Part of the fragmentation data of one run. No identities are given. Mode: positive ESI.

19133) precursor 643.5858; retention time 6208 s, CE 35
221.075 9
266.935 10
284.226 17
300.961 12
313.111 17
316.314 42
321.898 12
329.325 17
344.397 14
357.369 26
371.029 21
391.101 15
403.309 15
405.090 11
422.141 9
439.252 9
460.780 12
463.514 51
471.353 8
493.318 29
500.480 9
512.279 25
519.525 11
530.141 44
558.599 14
569.583 29
576.421 18
580.806 23
584.351 13
594.396 29
598.426 26
607.586 29
608.582 14
612.424 79
625.437 100
626.550 34

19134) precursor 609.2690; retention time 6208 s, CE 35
531.299 25
547.661 5
548.422 11
549.500 5
559.355 11
563.499 3
577.521 4
591.356 100
592.412 11

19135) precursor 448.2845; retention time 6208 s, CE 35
134.983 3
161.051 13
175.032 7
185.079 5
211.111 4
212.848 4
246.107 4
253.108 5
267.132 3
274.206 100
276.326 14
288.228 21
300.368 11
307.174 3
312.236 11
314.241 4
324.240 10
326.355 38
328.338 5
335.315 26
337.250 4
338.121 4
345.377 8
363.265 47
364.281 4
366.358 9
378.406 4
380.359 16
391.291 3
392.364 26
401.207 4
417.348 3
420.078 6
429.294 3
430.434 4

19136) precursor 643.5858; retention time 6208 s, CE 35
370.856 30
487.550 100
533.276 93
588.418 35
601.375 77
612.929 49

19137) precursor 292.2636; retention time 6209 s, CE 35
83.886 4
85.950 13
111.972 100
128.042 14
132.964 4
147.091 4
149.970 5
164.976 10
166.131 13
193.810 7
207.182 11
222.254 6
236.258 8
248.134 4
250.195 10
264.290 6

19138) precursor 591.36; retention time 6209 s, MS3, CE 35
499.365 3
515.345 10
531.341 100
559.348 34

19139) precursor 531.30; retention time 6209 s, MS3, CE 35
444.290 8
458.287 17
459.475 13
469.166 18
470.029 5
472.228 42
473.644 8
474.860 29
475.508 84
476.227 9
485.432 33
486.516 6
487.525 56
488.336 14
489.358 41
501.329 5
502.425 25
503.393 100
504.081 5
513.200 26
516.315 6

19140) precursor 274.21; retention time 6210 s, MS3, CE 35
84.141 8
86.032 100
111.853 44
122.954 14
137.142 7
161.180 89
162.099 29
170.995 14
180.123 37
188.977 53
194.155 69
252.781 16

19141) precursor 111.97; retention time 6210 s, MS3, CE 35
68.983 100
83.519 19

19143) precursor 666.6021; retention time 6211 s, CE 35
286.199 45
299.320 11
368.309 10
399.240 10
406.291 19
407.753 11
411.358 9
462.317 12
483.546 16
485.214 28
491.557 10
512.182 11
517.901 13
529.718 14
530.322 18
548.225 10
554.356 100
561.379 12
565.592 17
568.249 12
575.238 16
581.625 18
582.267 19
585.508 14
591.083 13
606.975 12
607.648 34
617.474 57
620.683 15
621.375 20
622.394 15
623.217 16
633.411 20
634.866 26
648.403 89
651.329 15

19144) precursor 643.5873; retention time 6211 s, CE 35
246.040 31
317.280 12
321.335 29
343.241 19
355.349 22
357.372 27
358.316 14
390.239 18
391.396 40
397.410 34
409.107 13
417.384 20
419.362 23
433.171 14
455.343 21
463.410 34
470.957 16
485.195 20
493.380 24
518.480 18
532.596 34
536.674 13
549.660 29
558.864 17
562.091 28
563.886 18
585.539 14
586.453 16
593.044 16
594.291 41
599.398 22
605.738 21
607.125 19
611.566 27
625.618 100
626.710 21

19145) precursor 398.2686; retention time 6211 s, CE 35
134.988 3
161.067 4
183.987 3
187.052 4
276.326 7
277.254 12
285.166 3
286.180 8
313.235 33
314.227 100
315.339 12
316.240 32
381.263 6

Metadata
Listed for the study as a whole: food metagenome, blank sample
Acquired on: LTQ-FT (Thermo Fisher Scientific)
This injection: food: Pork sausage Vienna; organism: food metagenome
Study: Untargeted metabolome analysis of foods using LC-MS (1)
